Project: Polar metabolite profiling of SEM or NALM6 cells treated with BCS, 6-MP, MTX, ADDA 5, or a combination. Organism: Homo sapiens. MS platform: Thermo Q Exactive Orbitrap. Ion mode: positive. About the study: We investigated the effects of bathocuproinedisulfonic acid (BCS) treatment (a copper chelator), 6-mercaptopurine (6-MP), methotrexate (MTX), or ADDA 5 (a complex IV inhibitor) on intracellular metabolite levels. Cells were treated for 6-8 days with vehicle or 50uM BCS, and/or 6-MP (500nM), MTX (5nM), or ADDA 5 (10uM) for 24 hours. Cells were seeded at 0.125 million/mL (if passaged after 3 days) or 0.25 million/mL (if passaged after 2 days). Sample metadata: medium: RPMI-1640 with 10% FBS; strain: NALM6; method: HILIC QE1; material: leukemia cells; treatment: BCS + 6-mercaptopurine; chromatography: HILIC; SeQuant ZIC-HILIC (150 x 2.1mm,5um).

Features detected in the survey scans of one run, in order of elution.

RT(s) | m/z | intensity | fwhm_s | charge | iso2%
332 | 249.079 | 8.4e4 | 22 | - | -
332 | 206.066 | 7.5e4 | 11 | - | -
334 | 192.050 | 5.2e5 | 19 | - | -
334 | 268.129 | 1.5e5 | 56 | - | -
334 | 410.101 | 1.4e5 | 26 | - | -
334 | 194.117 | 1.3e5 | 29 | - | -
334 | 307.113 | 1.3e5 | 30 | - | -
334 | 286.139 | 9.3e4 | 14 | - | -
334 | 150.026 | 9.2e4 | 14 | - | -
334 | 260.185 | 8.4e4 | 11 | - | -
336 | 246.108 | 2.2e5 | 18 | - | -
336 | 223.100 | 2.0e5 | 22 | - | -
336 | 218.065 | 1.8e5 | 19 | - | -
336 | 364.124 | 1.2e5 | 38 | - | -
336 | 203.074 | 1.0e5 | 16 | - | -
336 | 419.113 | 8.3e4 | 13 | - | -
337 | 77.091 | 8.8e5 | 14 | - | -
337 | 72.081 | 6.5e5 | 18 | - | -
337 | 152.056 | 5.4e5 | 18 | - | -
337 | 132.065 | 1.4e5 | 29 | - | -
337 | 210.060 | 1.2e5 | 19 | - | -
337 | 410.073 | 1.1e5 | 13 | - | -
337 | 279.058 | 1.1e5 | 19 | - | -
337 | 191.066 | 9.5e4 | 21 | - | -
337 | 122.060 | 7.6e4 | 6 | - | -
339 | 124.098 | 8.5e5 | 14 | - | -
339 | 146.044 | 3.7e5 | 13 | - | -
339 | 134.117 | 1.3e5 | 19 | - | -
339 | 316.042 | 1.2e5 | 16 | - | -
339 | 123.096 | 1.1e5 | 11 | - | -
339 | 268.102 | 1.0e5 | 14 | - | -
339 | 521.196 | 9.6e4 | 21 | - | -
341 | 233.076 | 6.5e5 | 61 | - | -
341 | 211.180 | 9.6e4 | 18 | - | -
341 | 188.128 | 6.3e4 | 11 | - | -
341 | 254.121 | 5.8e4 | 13 | - | -
342 | 302.244 | 1.1e5 | 22 | - | -
344 | 279.090 | 9.2e4 | 14 | - | -
344 | 199.039 | 6.6e4 | 10 | - | -
345 | 182.045 | 4.8e5 | 26 | - | -
345 | 185.165 | 1.1e5 | 18 | - | -
347 | 200.996 | 9.4e4 | 16 | - | -
347 | 363.139 | 8.3e4 | 11 | - | -
349 | 299.085 | 4.5e5 | 34 | - | -
349 | 116.076 | 1.9e5 | 10 | - | -
349 | 158.092 | 1.4e5 | 24 | - | -
349 | 173.165 | 1.0e5 | 8 | - | -
349 | 146.117 | 8.6e4 | 13 | - | -
350 | 397.145 | 7.5e5 | 24 | 1 | -
350 | 166.072 | 6.5e5 | 19 | - | -
350 | 165.051 | 6.0e5 | 24 | - | -
350 | 336.139 | 5.4e5 | 18 | - | -
350 | 240.109 | 5.1e5 | 27 | - | -
350 | 181.028 | 4.8e5 | 35 | - | -
350 | 242.124 | 3.5e5 | 22 | - | -
350 | 199.001 | 3.4e5 | 22 | - | -
350 | 408.971 | 2.1e5 | 19 | - | -
350 | 392.166 | 1.8e5 | 10 | - | -
350 | 804.942 | 1.8e5 | 42 | - | -
350 | 199.999 | 1.2e5 | 16 | - | -
350 | 852.888 | 1.2e5 | 11 | - | -
350 | 399.164 | 1.1e5 | 10 | - | -
350 | 136.112 | 1.1e5 | 37 | - | -
350 | 199.144 | 1.1e5 | 8 | - | -
350 | 206.077 | 1.1e5 | 19 | - | -
350 | 420.318 | 1.0e5 | 14 | - | -
350 | 306.129 | 8.3e4 | 8 | - | -
352 | 278.074 | 5.4e5 | 34 | - | -
352 | 320.078 | 1.8e5 | 8 | - | -
352 | 154.990 | 8.0e4 | 14 | - | -
353 | 197.000 | 7.9e5 | 21 | - | -
353 | 518.256 | 6.0e5 | 75 | - | -
353 | 438.220 | 4.3e5 | 83 | - | -
353 | 229.154 | 4.1e5 | 26 | - | -
353 | 435.219 | 4.0e5 | 85 | - | -
353 | 370.167 | 2.5e5 | 64 | - | -
353 | 503.230 | 1.6e5 | 54 | - | -
353 | 140.002 | 1.1e5 | 38 | - | -
355 | 159.157 | 5.3e5 | 70 | - | -
355 | 722.509 | 2.5e5 | 78 | - | -
355 | 350.059 | 2.4e5 | 10 | - | -
355 | 412.389 | 1.7e5 | 59 | - | -
357 | 298.053 | 8.5e5 | 10 | - | -
357 | 117.067 | 2.0e5 | 29 | - | -
358 | 386.119 | 9.6e5 | 14 | - | -
358 | 199.071 | 9.1e5 | 16 | - | -
358 | 344.108 | 9.0e5 | 8 | - | -
358 | 391.134 | 8.8e5 | 8 | - | -
358 | 415.097 | 8.2e5 | 8 | - | -
358 | 341.097 | 8.1e5 | 8 | - | -
358 | 343.113 | 8.0e5 | 8 | - | -
358 | 328.077 | 7.6e5 | 11 | - | -
358 | 340.113 | 7.4e5 | 18 | - | -
358 | 169.060 | 7.3e5 | 18 | - | -
358 | 385.069 | 7.3e5 | 8 | - | -
358 | 228.050 | 6.7e5 | 10 | - | -
358 | 376.134 | 6.4e5 | 34 | - | -
358 | 404.129 | 6.2e5 | 8 | - | -
358 | 313.066 | 6.2e5 | 13 | - | -
358 | 403.097 | 6.1e5 | 14 | - | -
358 | 286.103 | 6.0e5 | 10 | - | -
358 | 380.090 | 5.9e5 | 8 | - | -
358 | 201.050 | 5.5e5 | 16 | - | -
358 | 357.092 | 5.5e5 | 8 | - | -
358 | 371.108 | 5.5e5 | 14 | - | -
358 | 438.124 | 5.4e5 | 6 | - | -
358 | 423.049 | 5.3e5 | 10 | - | -
358 | 389.118 | 5.3e5 | 16 | - | -
358 | 414.096 | 5.3e5 | 14 | - | -
358 | 405.113 | 5.2e5 | 16 | - | -
358 | 438.060 | 5.2e5 | 8 | - | -
358 | 269.076 | 5.2e5 | 8 | - | -
358 | 301.102 | 5.1e5 | 10 | - | -
358 | 317.097 | 5.0e5 | 18 | - | -
358 | 282.083 | 4.9e5 | 8 | - | -
358 | 385.087 | 4.8e5 | 8 | - | -
358 | 424.080 | 4.8e5 | 10 | - | -
358 | 368.108 | 4.8e5 | 8 | - | -
358 | 315.118 | 4.7e5 | 8 | - | -
358 | 165.065 | 4.6e5 | 26 | - | -
358 | 512.096 | 4.6e5 | 16 | - | -
358 | 255.061 | 4.6e5 | 14 | - | -
358 | 433.108 | 4.6e5 | 8 | - | -
358 | 372.139 | 4.5e5 | 10 | - | -
358 | 401.028 | 4.5e5 | 13 | - | -
358 | 396.085 | 4.5e5 | 18 | - | -
358 | 297.107 | 4.4e5 | 13 | - | -
358 | 121.076 | 4.4e5 | 21 | - | -
358 | 116.067 | 4.4e5 | 18 | - | -
358 | 238.082 | 4.3e5 | 10 | - | -
358 | 325.064 | 4.2e5 | 14 | - | -
358 | 367.059 | 4.0e5 | 13 | - | -
358 | 272.076 | 3.9e5 | 18 | - | -
358 | 357.140 | 3.8e5 | 8 | - | -
358 | 416.129 | 3.8e5 | 8 | - | -
358 | 269.112 | 3.7e5 | 29 | - | -
358 | 172.024 | 3.6e5 | 8 | - | -
358 | 394.145 | 3.6e5 | 6 | - | -
358 | 356.108 | 3.6e5 | 13 | - | -
358 | 378.103 | 3.6e5 | 11 | - | -
358 | 228.086 | 3.5e5 | 24 | - | -
358 | 373.123 | 3.5e5 | 8 | - | -
358 | 360.139 | 3.5e5 | 16 | - | -
358 | 365.043 | 3.5e5 | 11 | - | -
358 | 140.034 | 3.5e5 | 24 | - | -
358 | 540.091 | 3.5e5 | 10 | - | -
358 | 316.113 | 3.4e5 | 34 | - | -
358 | 328.111 | 3.4e5 | 35 | - | -
358 | 181.060 | 3.3e5 | 19 | - | -
358 | 375.103 | 3.3e5 | 10 | - | -
358 | 186.039 | 3.3e5 | 18 | - | -
358 | 200.055 | 3.2e5 | 56 | - | -
358 | 346.124 | 3.2e5 | 19 | - | -
358 | 474.062 | 3.1e5 | 10 | - | -
358 | 274.079 | 3.1e5 | 8 | - | -
358 | 297.069 | 3.1e5 | 16 | - | -
358 | 370.124 | 3.0e5 | 21 | - | -
358 | 284.087 | 3.0e5 | 8 | - | -
358 | 388.134 | 2.9e5 | 11 | - | -
358 | 399.103 | 2.8e5 | 14 | - | -
358 | 121.081 | 2.8e5 | 22 | - | -
358 | 314.134 | 2.7e5 | 10 | - | -
358 | 328.102 | 2.7e5 | 8 | - | -
358 | 371.054 | 2.6e5 | 11 | - | -
358 | 412.098 | 2.6e5 | 13 | - | -
358 | 159.112 | 2.5e5 | 260 | - | -
358 | 311.086 | 2.5e5 | 22 | - | -
358 | 95.060 | 2.4e5 | 45 | - | -
358 | 228.097 | 2.3e5 | 16 | - | -
358 | 187.107 | 2.2e5 | 10 | - | -
358 | 227.102 | 2.2e5 | 13 | - | -
358 | 296.123 | 2.2e5 | 18 | - | -
358 | 342.129 | 2.2e5 | 21 | - | -
358 | 197.055 | 2.1e5 | 37 | - | -
358 | 151.086 | 1.9e5 | 80 | - | -
358 | 245.113 | 1.9e5 | 14 | - | -
358 | 258.073 | 1.9e5 | 11 | - | -
360 | 228.061 | 6.9e5 | 14 | - | -
360 | 302.098 | 5.9e5 | 14 | - | -
360 | 640.035 | 5.1e5 | 6 | - | -
360 | 109.039 | 5.0e5 | 14 | - | -
360 | 316.066 | 4.9e5 | 18 | - | -
360 | 317.047 | 4.8e5 | 16 | - | -
360 | 329.097 | 4.4e5 | 18 | - | -
360 | 425.140 | 4.3e5 | 10 | - | -
360 | 362.108 | 3.8e5 | 21 | - | -
360 | 75.075 | 3.7e5 | 29 | - | -
360 | 279.058 | 3.6e5 | 16 | - | -
360 | 225.086 | 3.5e5 | 19 | - | -
360 | 244.093 | 3.4e5 | 16 | - | -
360 | 193.060 | 3.4e5 | 48 | - | -
360 | 445.108 | 3.2e5 | 16 | - | -
360 | 396.113 | 3.2e5 | 11 | - | -
360 | 179.081 | 3.1e5 | 48 | - | -
360 | 291.082 | 3.0e5 | 19 | - | -
360 | 138.076 | 3.0e5 | 11 | - | -
360 | 242.113 | 2.8e5 | 14 | - | -
360 | 241.117 | 2.7e5 | 34 | - | -
360 | 369.092 | 2.6e5 | 13 | - | -
360 | 330.129 | 2.6e5 | 38 | - | -
360 | 334.113 | 2.5e5 | 6 | - | -
360 | 242.077 | 2.5e5 | 8 | - | -
360 | 557.117 | 2.5e5 | 11 | - | -
360 | 345.129 | 2.4e5 | 21 | - | -
360 | 317.134 | 2.1e5 | 13 | - | -
360 | 268.092 | 2.1e5 | 6 | - | -
360 | 323.087 | 1.6e5 | 13 | - | -
360 | 135.080 | 1.5e5 | 46 | - | -
361 | 120.061 | 9.4e5 | 16 | - | -
361 | 146.081 | 6.7e5 | 16 | - | -
361 | 120.069 | 6.5e5 | 8 | - | -
361 | 120.059 | 6.0e5 | 13 | - | -
361 | 121.062 | 5.8e5 | 13 | - | -
361 | 118.050 | 3.5e5 | 24 | - | -
361 | 124.080 | 3.5e5 | 14 | - | -
361 | 120.100 | 3.0e5 | 18 | - | -
361 | 188.091 | 1.7e5 | 13 | - | -
361 | 253.081 | 1.6e5 | 10 | - | -
365 | 124.093 | 7.0e5 | 8 | - | -
365 | 120.071 | 3.3e5 | 14 | - | -
365 | 231.116 | 2.7e5 | 14 | - | -
365 | 285.107 | 2.6e5 | 18 | - | -
366 | 256.081 | 6.5e5 | 27 | - | -
366 | 321.129 | 4.7e5 | 22 | - | -
366 | 255.097 | 2.6e5 | 26 | - | -
366 | 302.086 | 2.4e5 | 19 | - | -
366 | 572.117 | 2.3e5 | 32 | - | -
366 | 345.092 | 2.2e5 | 19 | - | -
366 | 325.102 | 2.0e5 | 16 | - | -
366 | 314.097 | 1.8e5 | 16 | - | -
368 | 156.065 | 6.2e5 | 35 | - | -
368 | 319.065 | 5.1e5 | 19 | - | -
368 | 296.097 | 4.9e5 | 16 | - | -
368 | 230.085 | 4.7e5 | 19 | - | -
368 | 212.055 | 4.4e5 | 21 | - | -
368 | 397.069 | 4.1e5 | 27 | - | -
368 | 319.113 | 3.9e5 | 19 | - | -
368 | 148.087 | 3.3e5 | 30 | - | -
368 | 279.070 | 3.3e5 | 19 | - | -
368 | 285.071 | 3.1e5 | 35 | - | -
368 | 246.060 | 3.0e5 | 30 | - | -
368 | 379.106 | 2.7e5 | 37 | - | -
368 | 390.102 | 2.7e5 | 53 | - | -
368 | 142.096 | 2.6e5 | 14 | - | -
368 | 209.044 | 2.5e5 | 22 | - | -
368 | 256.110 | 2.5e5 | 14 | - | -
368 | 455.087 | 2.4e5 | 13 | - | -
368 | 390.120 | 2.4e5 | 13 | - | -
368 | 318.129 | 2.3e5 | 11 | - | -
368 | 301.066 | 2.1e5 | 11 | - | -
368 | 170.044 | 2.1e5 | 32 | - | -
368 | 401.118 | 2.0e5 | 16 | - | -
368 | 113.023 | 2.0e5 | 10 | - | -
368 | 339.081 | 1.9e5 | 14 | - | -
369 | 142.050 | 9.8e5 | 61 | - | -
369 | 174.076 | 9.3e5 | 43 | - | -
369 | 123.044 | 8.9e5 | 11 | - | -
369 | 285.058 | 8.0e5 | 16 | - | -
369 | 188.101 | 7.6e5 | 16 | - | -
369 | 175.071 | 7.2e5 | 24 | - | -
369 | 261.060 | 5.9e5 | 11 | - | -
369 | 143.081 | 5.9e5 | 22 | - | -
369 | 393.038 | 5.8e5 | 14 | - | -
369 | 130.067 | 5.7e5 | 11 | - | -
369 | 113.107 | 5.4e5 | 26 | - | -
369 | 119.049 | 5.3e5 | 13 | - | -
369 | 197.044 | 4.9e5 | 26 | - | -
369 | 156.074 | 4.8e5 | 14 | - | -
369 | 147.044 | 4.6e5 | 13 | - | -
369 | 127.076 | 4.4e5 | 10 | - | -
369 | 455.073 | 3.9e5 | 24 | - | -
369 | 103.086 | 3.8e5 | 29 | - | -
369 | 195.122 | 3.7e5 | 77 | - | -
369 | 143.034 | 3.1e5 | 26 | - | -
369 | 223.071 | 3.0e5 | 30 | - | -
369 | 112.087 | 3.0e5 | 19 | - | -
369 | 113.034 | 2.9e5 | 22 | - | -
369 | 157.097 | 2.9e5 | 35 | - | -
369 | 246.097 | 2.8e5 | 24 | - | -
369 | 150.055 | 2.8e5 | 35 | - | -
369 | 327.103 | 2.7e5 | 19 | - | -
369 | 413.064 | 2.6e5 | 10 | - | -
369 | 118.065 | 2.5e5 | 10 | - | -
369 | 150.102 | 2.5e5 | 24 | - | -
369 | 144.096 | 2.4e5 | 8 | - | -
369 | 360.092 | 2.3e5 | 27 | - | -
369 | 289.055 | 2.3e5 | 35 | - | -
369 | 185.044 | 2.3e5 | 48 | - | -
369 | 293.105 | 2.2e5 | 29 | - | -
369 | 232.129 | 2.1e5 | 11 | - | -
369 | 154.097 | 2.1e5 | 27 | - | -
369 | 322.103 | 2.0e5 | 42 | - | -
369 | 155.034 | 1.9e5 | 8 | - | -
369 | 255.108 | 1.9e5 | 26 | - | -
369 | 173.081 | 1.8e5 | 11 | - | -
369 | 308.097 | 1.5e5 | 14 | - | -
371 | 257.089 | 8.9e5 | 21 | - | -
371 | 190.071 | 8.1e5 | 21 | - | -
371 | 173.092 | 7.5e5 | 21 | - | -
371 | 395.129 | 7.1e5 | 18 | - | -
371 | 87.091 | 6.8e5 | 11 | - | -
371 | 125.071 | 6.7e5 | 21 | - | -
371 | 221.113 | 6.5e5 | 19 | - | -
371 | 111.091 | 6.4e5 | 26 | - | -
371 | 176.091 | 6.1e5 | 32 | - | -
371 | 85.076 | 6.0e5 | 16 | - | -
371 | 525.146 | 5.5e5 | 13 | - | -
371 | 215.102 | 5.2e5 | 11 | - | -
371 | 227.055 | 4.9e5 | 16 | - | -
371 | 202.118 | 4.9e5 | 53 | - | -
371 | 161.092 | 4.7e5 | 19 | - | -
371 | 333.129 | 4.6e5 | 35 | - | -
371 | 168.065 | 4.6e5 | 30 | - | -
371 | 358.367 | 4.2e5 | 87 | - | -
371 | 318.118 | 3.3e5 | 21 | - | -
371 | 268.129 | 2.5e5 | 19 | - | -
371 | 128.070 | 2.5e5 | 19 | - | -
371 | 334.076 | 2.2e5 | 14 | - | -
371 | 200.103 | 2.1e5 | 24 | - | -
372 | 304.102 | 2.1e5 | 75 | - | -
374 | 155.092 | 3.4e5 | 66 | - | -
374 | 167.092 | 1.7e5 | 13 | - | -
376 | 112.050 | 3.7e5 | 40 | - | -
376 | 124.094 | 2.7e5 | 45 | - | -
376 | 139.086 | 2.0e5 | 34 | - | -
377 | 208.045 | 8.5e5 | 38 | - | -
377 | 321.092 | 8.3e5 | 58 | - | -
377 | 198.076 | 5.0e5 | 71 | - | -
377 | 288.071 | 3.6e5 | 30 | - | -
377 | 307.065 | 2.8e5 | 16 | - | -
377 | 235.100 | 2.2e5 | 24 | - | -
377 | 308.087 | 2.0e5 | 13 | - | -
377 | 352.320 | 1.8e5 | 63 | - | -
380 | 233.113 | 2.5e5 | 50 | - | -
380 | 399.103 | 1.8e5 | 14 | - | -
380 | 240.097 | 1.5e5 | 21 | - | -
380 | 139.119 | 1.4e5 | 19 | - | -
382 | 149.026 | 9.4e5 | 13 | - | -
382 | 153.066 | 8.7e5 | 26 | - | -
382 | 112.039 | 7.8e5 | 88 | - | -
382 | 153.077 | 6.8e5 | 18 | - | -
382 | 313.102 | 6.7e5 | 56 | - | -
382 | 111.066 | 6.5e5 | 13 | - | -
382 | 190.034 | 5.6e5 | 45 | - | -
382 | 138.066 | 5.4e5 | 22 | - | -
382 | 179.092 | 5.3e5 | 18 | - | -
382 | 72.068 | 5.1e5 | 22 | - | -
382 | 236.014 | 4.9e5 | 22 | - | -
382 | 99.055 | 4.8e5 | 26 | - | -
382 | 113.071 | 3.6e5 | 48 | - | -
382 | 160.060 | 3.5e5 | 43 | - | -
382 | 291.118 | 3.4e5 | 48 | - | -
382 | 156.077 | 3.3e5 | 56 | - | -
382 | 506.256 | 3.3e5 | 138 | - | -
382 | 196.108 | 3.2e5 | 18 | - | -
382 | 344.058 | 3.2e5 | 19 | - | -
382 | 137.082 | 3.1e5 | 18 | - | -
382 | 346.087 | 3.1e5 | 16 | - | -
382 | 297.134 | 3.0e5 | 90 | - | -
382 | 126.055 | 2.9e5 | 70 | - | -
382 | 461.358 | 2.9e5 | 40 | - | -
382 | 406.097 | 2.9e5 | 18 | - | -
382 | 396.199 | 2.9e5 | 83 | - | -
382 | 122.071 | 2.6e5 | 11 | - | -
382 | 722.509 | 2.6e5 | 19 | - | -
382 | 370.167 | 2.5e5 | 71 | - | -
382 | 461.206 | 2.3e5 | 90 | - | -
382 | 240.050 | 2.3e5 | 48 | - | -
382 | 519.260 | 2.3e5 | 29 | - | -
382 | 219.057 | 2.1e5 | 72 | - | -
382 | 439.043 | 2.0e5 | 6 | - | -
382 | 428.384 | 1.9e5 | 16 | - | -
382 | 283.078 | 1.9e5 | 74 | - | -
382 | 286.055 | 1.9e5 | 24 | - | -
382 | 732.553 | 1.9e5 | 35 | - | -
382 | 275.074 | 1.9e5 | 8 | - | -
382 | 117.102 | 1.8e5 | 22 | - | -
382 | 112.076 | 1.8e5 | 55 | - | -
382 | 239.148 | 1.7e5 | 27 | - | -
382 | 122.060 | 1.5e5 | 13 | - | -
382 | 758.567 | 1.5e5 | 13 | - | -
382 | 152.070 | 1.5e5 | 16 | - | -
382 | 135.080 | 1.3e5 | 16 | - | -
384 | 154.043 | 2.3e5 | 10 | - | -
384 | 128.070 | 2.2e5 | 55 | - | -
384 | 228.097 | 1.6e5 | 27 | - | -
384 | 429.107 | 1.6e5 | 6 | - | -
384 | 140.070 | 1.6e5 | 13 | - | -
385 | 150.076 | 8.9e5 | 24 | - | -
385 | 417.113 | 3.0e5 | 29 | - | -
385 | 124.039 | 1.4e5 | 21 | - | -
387 | 256.045 | 7.4e5 | 16 | - | -
387 | 147.028 | 4.3e5 | 46 | - | -
387 | 203.074 | 3.3e5 | 22 | - | -
387 | 386.162 | 2.8e5 | 67 | - | -
387 | 299.087 | 2.2e5 | 45 | - | -
387 | 410.373 | 1.9e5 | 59 | - | -
387 | 338.156 | 1.8e5 | 77 | - | -
387 | 379.134 | 1.8e5 | 32 | - | -
387 | 251.185 | 1.7e5 | 71 | - | -
